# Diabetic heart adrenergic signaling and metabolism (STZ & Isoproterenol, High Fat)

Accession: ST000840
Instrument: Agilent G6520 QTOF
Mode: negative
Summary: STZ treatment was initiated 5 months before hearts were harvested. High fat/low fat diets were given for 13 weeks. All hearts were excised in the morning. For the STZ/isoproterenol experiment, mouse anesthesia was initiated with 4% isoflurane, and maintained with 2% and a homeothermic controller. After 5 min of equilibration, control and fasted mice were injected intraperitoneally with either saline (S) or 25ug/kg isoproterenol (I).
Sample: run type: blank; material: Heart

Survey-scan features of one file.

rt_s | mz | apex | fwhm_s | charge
645 | 122.968 | 5.6e3 | 59 | -
650 | 59.015 | 3.1e3 | 150 | -
651 | 238.887 | 1.3e3 | 33 | -
652 | 176.983 | 1.4e3 | 84 | -
653 | 966.001 | 2.5e3 | 22 | 1
657 | 116.967 | 2.4e3 | 122 | -
673 | 128.036 | 3.9e3 | 10 | -
693 | 207.071 | 2.2e3 | 12 | -
719 | 247.043 | 1.9e3 | 122 | -
738 | 443.132 | 1.8e3 | 131 | -
766 | 207.070 | 2.0e3 | 198 | -
782 | 807.990 | 1.7e3 | 435 | -
809 | 807.996 | 1.6e3 | 6 | -
812 | 247.041 | 1.3e3 | 16 | -
812 | 447.275 | 1.3e3 | 161 | -
815 | 288.910 | 1.7e3 | 28 | -
816 | 233.926 | 1.5e3 | 7 | -
818 | 210.932 | 1.6e3 | 75 | -
820 | 247.043 | 1.6e3 | 35 | -
824 | 258.921 | 1.5e3 | 70 | -
854 | 210.933 | 1.5e3 | 7 | -
875 | 194.906 | 2.0e3 | 6 | -
911 | 194.909 | 1.9e3 | 128 | -
933 | 196.905 | 1.4e3 | 37 | -
934 | 194.909 | 1.9e3 | 96 | -
938 | 292.892 | 1.7e3 | 70 | -
954 | 198.955 | 1.6e3 | 102 | -
955 | 214.914 | 1.4e3 | 102 | -
961 | 306.077 | 2.1e3 | 90 | -
974 | 487.283 | 1.5e3 | 48 | -
978 | 828.990 | 1.4e3 | 484 | -
1015 | 983.998 | 1.6e3 | 22 | -
1025 | 336.899 | 1.5e3 | 40 | -
1055 | 983.998 | 1.6e3 | 356 | 1
1057 | 194.912 | 1.5e3 | 11 | -
1059 | 461.275 | 1.8e3 | 112 | -
1066 | 174.955 | 1.4e3 | 9 | -
1077 | 194.908 | 1.7e3 | 12 | -
1097 | 433.296 | 3.5e3 | 219 | 1
1098 | 288.910 | 4.8e3 | 192 | -
1104 | 232.925 | 2.7e4 | 214 | -
1104 | 286.912 | 9.3e3 | 213 | -
1108 | 233.925 | 4.7e3 | 200 | -
1113 | 329.031 | 8.4e3 | 11 | 1
1113 | 351.012 | 1.8e3 | 10 | -
1117 | 315.042 | 7.7e3 | 12 | 1
1117 | 194.912 | 1.7e3 | 39 | -
1122 | 807.991 | 2.3e3 | 780 | -
1125 | 210.932 | 2.7e3 | 238 | -
1125 | 310.903 | 2.3e3 | 125 | -
1126 | 258.922 | 3.5e3 | 229 | -
1127 | 161.842 | 4.0e3 | 15 | -
1128 | 344.006 | 1.1e4 | 11 | 1
1128 | 159.845 | 4.5e3 | 13 | -
1128 | 163.839 | 1.6e3 | 13 | -
1128 | 365.989 | 1.6e3 | 11 | -
1129 | 461.273 | 1.9e3 | 83 | 1
1132 | 136.937 | 2.6e3 | 213 | -
1134 | 364.890 | 2.0e3 | 117 | -
1134 | 283.264 | 1.4e3 | 15 | -
1136 | 234.923 | 4.1e3 | 223 | -
1137 | 407.281 | 3.1e3 | 187 | -
1137 | 198.954 | 1.7e3 | 185 | -
1138 | 487.284 | 2.0e3 | 173 | 1
1139 | 207.069 | 1.5e3 | 37 | -
1140 | 336.899 | 2.3e3 | 91 | 1
1142 | 154.948 | 6.8e3 | 250 | -
1143 | 292.892 | 4.0e3 | 121 | -
1143 | 287.912 | 1.7e3 | 161 | -
1144 | 172.958 | 1.0e4 | 261 | -
1144 | 196.904 | 2.0e3 | 130 | -
1145 | 214.915 | 2.2e3 | 165 | -
1146 | 211.057 | 1.8e3 | 5 | -
1152 | 281.265 | 2.2e3 | 8 | -
1152 | 336.914 | 1.6e3 | 8 | 1
1153 | 241.018 | 8.7e3 | 8 | 1
1153 | 175.060 | 3.6e3 | 8 | -
1153 | 258.938 | 3.6e3 | 8 | -
1153 | 240.021 | 2.5e3 | 8 | -
1154 | 137.043 | 5.5e4 | 8 | -
1154 | 119.036 | 2.2e4 | 10 | -
1154 | 318.995 | 8.4e3 | 8 | -
1154 | 74.038 | 5.3e3 | 7 | -
1154 | 198.971 | 2.5e3 | 8 | -
1154 | 317.998 | 2.2e3 | 9 | -
1154 | 396.972 | 1.5e3 | 9 | 1
1154 | 283.281 | 1.4e3 | 7 | -
1155 | 122.983 | 2.0e3 | 8 | -
1157 | 172.974 | 7.8e3 | 8 | -
1157 | 279.249 | 3.1e3 | 8 | -
1157 | 136.952 | 2.4e3 | 8 | -
1163 | 234.925 | 4.0e3 | 7 | -
1164 | 288.911 | 4.6e3 | 23 | -
1164 | 128.036 | 1.5e3 | 153 | -
1165 | 210.933 | 2.7e3 | 28 | 1
1166 | 232.925 | 2.8e4 | 465 | -
1166 | 196.904 | 1.7e3 | 49 | -
1166 | 287.913 | 1.5e3 | 22 | -
1167 | 487.283 | 1.7e3 | 127 | -
1168 | 407.281 | 2.6e3 | 128 | -
1169 | 233.925 | 4.9e3 | 188 | -
1171 | 461.273 | 1.9e3 | 20 | -
1174 | 265.043 | 2.0e4 | 9 | -
1174 | 96.970 | 1.6e3 | 11 | -
1174 | 138.971 | 1.5e3 | 9 | -
1176 | 433.297 | 2.7e3 | 143 | -
1176 | 259.022 | 1.9e3 | 12 | -
1181 | 174.956 | 1.5e3 | 18 | -
1183 | 118.943 | 3.9e3 | 8 | -
1184 | 252.914 | 1.4e3 | 5 | -
1185 | 343.997 | 2.9e3 | 11 | 1
1185 | 194.913 | 1.9e3 | 14 | -
1188 | 309.101 | 1.7e3 | 13 | -
1192 | 288.945 | 8.9e3 | 5 | -
1192 | 198.955 | 3.5e3 | 23 | 1
1192 | 366.923 | 3.0e3 | 9 | 1
1192 | 461.272 | 1.8e3 | 57 | -
1192 | 197.959 | 1.4e3 | 10 | -
1193 | 270.940 | 1.3e3 | 10 | -
1199 | 286.912 | 9.3e3 | 189 | -
1200 | 281.249 | 2.8e3 | 335 | -
1203 | 208.935 | 5.6e3 | 187 | -
1203 | 210.932 | 2.7e3 | 91 | -
1212 | 383.057 | 3.0e3 | 8 | -
1212 | 346.057 | 1.6e3 | 11 | -
1213 | 361.075 | 4.2e4 | 10 | -
1213 | 360.074 | 5.5e3 | 8 | -
1213 | 419.033 | 1.8e3 | 10 | -
1220 | 196.904 | 1.8e3 | 27 | -
1226 | 114.934 | 1.6e3 | 14 | -
1228 | 112.938 | 1.1e4 | 14 | -
1230 | 121.030 | 2.2e3 | 8 | -
1232 | 287.914 | 1.8e3 | 42 | -
1236 | 174.952 | 2.5e3 | 32 | -
1238 | 461.269 | 1.6e3 | 10 | -
1239 | 343.996 | 3.3e3 | 45 | -
1239 | 312.907 | 1.9e3 | 131 | -
1244 | 283.264 | 1.6e3 | 229 | -
1245 | 234.923 | 4.5e3 | 113 | 1
1251 | 194.917 | 1.4e3 | 12 | -
1256 | 257.925 | 1.4e3 | 114 | -
1257 | 214.915 | 2.8e3 | 118 | -
1257 | 173.958 | 1.6e3 | 129 | -
1259 | 194.911 | 2.2e3 | 8 | -
1261 | 287.913 | 1.8e3 | 40 | -
1263 | 364.890 | 2.6e3 | 91 | 1
1265 | 310.903 | 2.6e3 | 118 | -
1266 | 461.273 | 1.5e3 | 27 | -
1267 | 279.233 | 2.8e3 | 404 | -
1278 | 176.895 | 1.2e4 | 18 | 1
1278 | 274.881 | 5.2e3 | 21 | 1
1278 | 192.911 | 3.1e3 | 18 | -
1278 | 135.895 | 3.0e3 | 12 | -
1278 | 159.893 | 2.6e3 | 17 | -
1279 | 194.906 | 5.4e4 | 16 | -
1279 | 347.040 | 2.1e3 | 12 | -
1279 | 132.902 | 1.5e3 | 12 | -
1280 | 272.883 | 3.4e4 | 19 | -
1280 | 134.895 | 2.5e4 | 12 | -
1280 | 116.929 | 1.1e4 | 14 | -
1280 | 195.906 | 1.0e4 | 16 | -
1280 | 136.892 | 9.1e3 | 14 | -
1280 | 350.861 | 7.5e3 | 20 | 1
1280 | 196.905 | 5.7e3 | 24 | -
1280 | 270.889 | 2.0e3 | 7 | -
1280 | 117.929 | 1.4e3 | 11 | -
1281 | 273.883 | 7.7e3 | 19 | -
1281 | 270.893 | 2.4e3 | 25 | -
1284 | 428.839 | 1.5e3 | 28 | -
1297 | 461.272 | 1.3e3 | 29 | -
1303 | 259.920 | 1.4e3 | 13 | -
1304 | 214.913 | 1.9e3 | 10 | -
1313 | 293.892 | 1.5e3 | 71 | -
1314 | 259.923 | 1.4e3 | 26 | -
1323 | 287.912 | 1.7e3 | 52 | -
1324 | 294.891 | 1.4e3 | 17 | -
1334 | 263.006 | 1.3e3 | 53 | -
1348 | 411.081 | 1.3e3 | 13 | -
1349 | 371.975 | 6.0e3 | 11 | -
1349 | 116.026 | 2.7e3 | 10 | -
1350 | 191.020 | 4.2e4 | 10 | 1
1350 | 372.972 | 2.3e4 | 11 | 1
1350 | 294.994 | 1.2e4 | 11 | 1
1350 | 111.009 | 1.1e4 | 9 | 1
1350 | 450.949 | 5.0e3 | 12 | 1
1350 | 301.014 | 3.7e3 | 10 | -
1350 | 293.997 | 3.5e3 | 7 | -
1350 | 377.993 | 1.7e3 | 10 | -
1350 | 456.969 | 1.4e3 | 13 | -
1351 | 197.040 | 1.3e4 | 10 | -
1351 | 378.991 | 6.7e3 | 10 | 1
1351 | 129.020 | 1.9e3 | 11 | -
1354 | 116.961 | 1.4e3 | 36 | -
1362 | 196.979 | 1.5e3 | 5 | -
1363 | 194.911 | 3.2e3 | 22 | -
1379 | 122.969 | 2.1e3 | 433 | -
1383 | 116.962 | 1.6e3 | 33 | -
1387 | 335.905 | 1.5e3 | 25 | -
1392 | 168.982 | 8.0e3 | 10 | -
1392 | 324.936 | 6.9e3 | 12 | 1
1392 | 402.914 | 4.0e3 | 11 | -
1392 | 228.948 | 2.8e3 | 9 | -
1392 | 194.912 | 2.7e3 | 23 | -
1392 | 156.942 | 2.1e3 | 10 | -
1392 | 480.891 | 1.9e3 | 10 | -
1393 | 150.971 | 3.2e3 | 10 | -
1393 | 246.959 | 2.9e3 | 9 | -
1394 | 78.960 | 3.6e3 | 10 | -
1406 | 283.264 | 1.5e3 | 87 | -
1413 | 194.918 | 2.1e3 | 21 | -
1415 | 312.907 | 2.6e3 | 155 | -
1418 | 259.922 | 1.5e3 | 102 | -
1429 | 338.895 | 1.3e3 | 47 | -
1437 | 194.926 | 1.8e3 | 18 | -
1445 | 426.022 | 3.4e3 | 11 | -
1445 | 259.922 | 1.7e3 | 35 | -
1448 | 259.922 | 1.9e3 | 161 | -
1450 | 314.905 | 1.3e3 | 37 | -
1451 | 372.971 | 1.5e3 | 60 | -
1453 | 345.008 | 9.6e3 | 11 | -
1453 | 343.996 | 7.9e3 | 117 | -
1454 | 366.990 | 2.0e3 | 11 | -
1458 | 474.843 | 1.3e3 | 89 | -
1465 | 194.922 | 1.8e3 | 15 | -
1471 | 155.947 | 1.7e3 | 266 | -
1476 | 194.926 | 1.7e3 | 7 | -
1480 | 194.921 | 2.0e3 | 14 | -
1482 | 156.947 | 1.5e3 | 138 | -
1492 | 154.948 | 1.2e4 | 459 | -
1515 | 364.890 | 1.9e3 | 172 | -
1518 | 194.925 | 1.5e3 | 4 | -
1524 | 214.914 | 1.9e3 | 78 | -
1526 | 194.928 | 1.7e3 | 7 | -
1527 | 292.892 | 4.8e3 | 427 | -
1529 | 116.962 | 2.0e3 | 202 | -
1535 | 172.958 | 1.6e4 | 484 | -
1537 | 335.902 | 1.8e3 | 244 | -
1541 | 258.922 | 8.1e3 | 512 | -
1542 | 257.926 | 2.1e3 | 28 | -
1544 | 396.865 | 3.9e3 | 246 | -
1544 | 274.882 | 1.6e3 | 109 | -
1548 | 474.843 | 1.4e3 | 96 | -
1553 | 338.896 | 1.4e3 | 157 | -
1554 | 136.937 | 3.8e3 | 396 | -
1560 | 337.899 | 1.8e3 | 240 | -
1566 | 336.899 | 6.5e3 | 302 | -
1568 | 198.955 | 2.3e3 | 235 | -
1569 | 440.873 | 1.4e3 | 254 | -
1575 | 312.908 | 3.1e3 | 150 | -
1575 | 155.947 | 1.6e3 | 90 | -
1576 | 263.006 | 2.5e3 | 193 | -
1578 | 173.958 | 2.2e3 | 313 | -
1579 | 260.920 | 1.5e3 | 112 | -
1579 | 314.906 | 1.4e3 | 115 | -
1580 | 257.925 | 2.4e3 | 142 | -
1583 | 196.905 | 1.7e3 | 44 | -
1588 | 372.972 | 1.4e3 | 34 | -
1589 | 214.915 | 2.3e3 | 52 | -
1589 | 332.859 | 1.4e3 | 18 | -
1591 | 210.932 | 2.9e3 | 154 | -
1596 | 432.266 | 1.6e3 | 19 | -
1599 | 607.381 | 1.5e3 | 16 | -
1599 | 591.336 | 1.4e3 | 33 | -
1602 | 489.284 | 1.8e3 | 22 | -
1602 | 449.292 | 1.7e3 | 33 | -
1603 | 461.280 | 2.0e3 | 39 | -
1603 | 617.351 | 1.9e3 | 29 | -
1604 | 699.376 | 1.8e3 | 9 | -
1604 | 416.267 | 1.4e3 | 33 | -
1605 | 699.385 | 2.1e3 | 14 | -
1606 | 194.911 | 2.8e3 | 33 | -
1606 | 581.369 | 1.8e3 | 24 | 1
1606 | 643.366 | 1.6e3 | 9 | -
1606 | 416.271 | 1.5e3 | 28 | -
1607 | 487.284 | 2.1e3 | 31 | -
1609 | 433.296 | 3.8e3 | 40 | -
1609 | 157.124 | 2.1e3 | 12 | -
1609 | 447.276 | 1.7e3 | 47 | -
1610 | 407.280 | 2.1e3 | 41 | 1
1610 | 290.060 | 1.8e3 | 15 | -
1610 | 673.366 | 1.7e3 | 28 | -
1610 | 295.113 | 1.4e3 | 7 | -
1612 | 325.034 | 8.4e3 | 13 | 1
1613 | 211.080 | 3.0e4 | 10 | 1
1613 | 93.036 | 2.1e4 | 11 | 1
1613 | 59.015 | 9.6e3 | 10 | -
1613 | 271.101 | 9.2e3 | 11 | 1
1613 | 289.058 | 7.4e3 | 14 | -
1613 | 679.221 | 2.2e3 | 6 | -
1613 | 563.119 | 1.5e3 | 7 | 1
1614 | 487.286 | 1.6e3 | 32 | -
1616 | 171.138 | 2.1e3 | 14 | -
1617 | 280.984 | 1.4e3 | 8 | -
1617 | 401.051 | 1.3e3 | 13 | -
1619 | 519.366 | 2.2e3 | 25 | -
1619 | 330.979 | 1.7e3 | 13 | -
1620 | 248.974 | 6.2e3 | 36 | -
1620 | 399.053 | 2.8e3 | 15 | 1
1621 | 380.978 | 3.0e3 | 9 | -
1621 | 521.384 | 2.4e3 | 22 | -
1624 | 285.099 | 1.4e4 | 10 | 1
1624 | 430.975 | 3.5e3 | 7 | -
1624 | 494.971 | 1.6e3 | 7 | -
1626 | 480.972 | 2.5e3 | 8 | -
1626 | 199.170 | 1.6e3 | 9 | -
1630 | 522.110 | 1.6e3 | 22 | -
1632 | 265.149 | 1.1e4 | 8 | 1
1633 | 519.111 | 7.2e3 | 22 | 1
1633 | 194.913 | 2.3e3 | 39 | -
1633 | 309.175 | 1.4e3 | 10 | -
1635 | 227.202 | 4.0e3 | 9 | 1
1637 | 421.227 | 1.1e4 | 8 | 1
1638 | 311.169 | 4.3e3 | 8 | 1
1639 | 465.129 | 1.1e4 | 16 | 1
1639 | 293.180 | 4.6e3 | 8 | 1
1639 | 241.218 | 3.5e3 | 11 | -
1640 | 359.118 | 2.8e3 | 15 | -
1641 | 325.184 | 4.6e3 | 9 | -
1642 | 589.446 | 1.7e3 | 59 | 1
1643 | 487.083 | 1.7e3 | 15 | 1
1644 | 339.200 | 1.7e3 | 10 | -
1645 | 255.233 | 2.0e4 | 11 | 1
1645 | 543.101 | 5.0e3 | 17 | 1
1645 | 579.078 | 1.6e3 | 17 | -
1646 | 405.157 | 6.8e4 | 15 | 1
1646 | 441.133 | 5.1e4 | 15 | 1
1647 | 427.139 | 2.7e3 | 12 | 1
1647 | 485.085 | 1.8e3 | 13 | -
1647 | 321.210 | 1.4e3 | 9 | -
1652 | 269.248 | 1.6e3 | 12 | -
1654 | 194.908 | 2.1e3 | 9 | -
1654 | 288.908 | 1.6e3 | 10 | -
1656 | 828.991 | 1.5e3 | 321 | -
1656 | 325.182 | 1.3e3 | 9 | -
1660 | 283.265 | 1.2e4 | 15 | 1
1664 | 421.229 | 2.6e3 | 9 | -
1668 | 480.178 | 1.8e3 | 16 | 1
1669 | 515.153 | 2.5e3 | 17 | 1
1670 | 479.176 | 3.2e3 | 20 | -
1670 | 659.199 | 1.6e3 | 30 | -
1682 | 234.924 | 1.3e3 | 14 | -
1689 | 256.237 | 1.6e3 | 38 | -
1699 | 194.909 | 2.6e3 | 10 | -
1701 | 603.961 | 1.6e3 | 187 | -
1702 | 638.210 | 2.2e3 | 23 | 1
1703 | 679.160 | 1.4e3 | 26 | 1
1704 | 635.209 | 8.5e3 | 25 | 1
1704 | 194.910 | 2.1e3 | 55 | -
1705 | 599.233 | 7.7e3 | 26 | 1
1705 | 681.158 | 1.7e3 | 25 | 1
1711 | 367.244 | 1.7e3 | 39 | -
1717 | 332.271 | 2.3e3 | 54 | -
1719 | 392.292 | 2.0e3 | 46 | -
1721 | 331.268 | 8.8e3 | 59 | -
1723 | 391.289 | 5.7e3 | 61 | -
1738 | 194.912 | 1.8e3 | 7 | -
1758 | 194.910 | 2.4e3 | 51 | -
1761 | 257.925 | 1.6e3 | 84 | -
1777 | 329.288 | 3.8e3 | 49 | -
1779 | 389.310 | 2.7e3 | 46 | -
1783 | 194.909 | 2.2e3 | 10 | -
1784 | 831.286 | 1.5e3 | 39 | 1
1785 | 793.308 | 1.4e3 | 40 | 1
1789 | 830.288 | 1.4e3 | 19 | -
1792 | 829.285 | 1.9e3 | 38 | -
1798 | 248.974 | 1.6e3 | 167 | -
1799 | 291.086 | 2.2e3 | 291 | -
1801 | 256.237 | 1.5e3 | 178 | -
1802 | 391.287 | 1.6e3 | 10 | -
1803 | 194.910 | 2.2e3 | 14 | -
1822 | 194.910 | 2.1e3 | 44 | -
1825 | 726.566 | 1.5e3 | 6 | -
1827 | 336.899 | 1.7e3 | 54 | -
1834 | 265.149 | 1.6e3 | 119 | 1
1850 | 443.132 | 1.3e3 | 111 | -
1851 | 211.080 | 1.4e3 | 146 | -
1853 | 257.925 | 1.4e3 | 152 | -
1857 | 746.473 | 1.6e3 | 35 | -
1869 | 291.085 | 1.7e3 | 15 | -
1870 | 422.230 | 1.4e3 | 164 | -
1871 | 194.912 | 1.8e3 | 18 | -
1876 | 391.289 | 1.9e3 | 244 | -
1884 | 176.045 | 1.7e3 | 280 | -
1915 | 873.675 | 1.4e3 | 120 | -
1926 | 211.080 | 1.5e3 | 131 | -
1942 | 248.974 | 1.8e3 | 132 | -
1946 | 194.909 | 1.6e3 | 7 | -
1950 | 232.924 | 2.2e3 | 50 | -
1971 | 291.086 | 1.6e3 | 38 | -
1973 | 194.910 | 2.0e3 | 30 | -
1976 | 759.481 | 1.4e3 | 110 | -
1978 | 232.923 | 2.0e3 | 5 | -
1988 | 748.983 | 2.0e3 | 168 | -
1997 | 194.911 | 1.4e3 | 12 | -
2002 | 194.907 | 1.6e3 | 17 | -
2011 | 291.088 | 1.4e3 | 41 | -
2014 | 248.975 | 1.4e3 | 20 | -
2016 | 194.909 | 1.5e3 | 24 | -
2017 | 635.210 | 1.4e3 | 161 | -
2060 | 211.080 | 1.4e3 | 46 | -
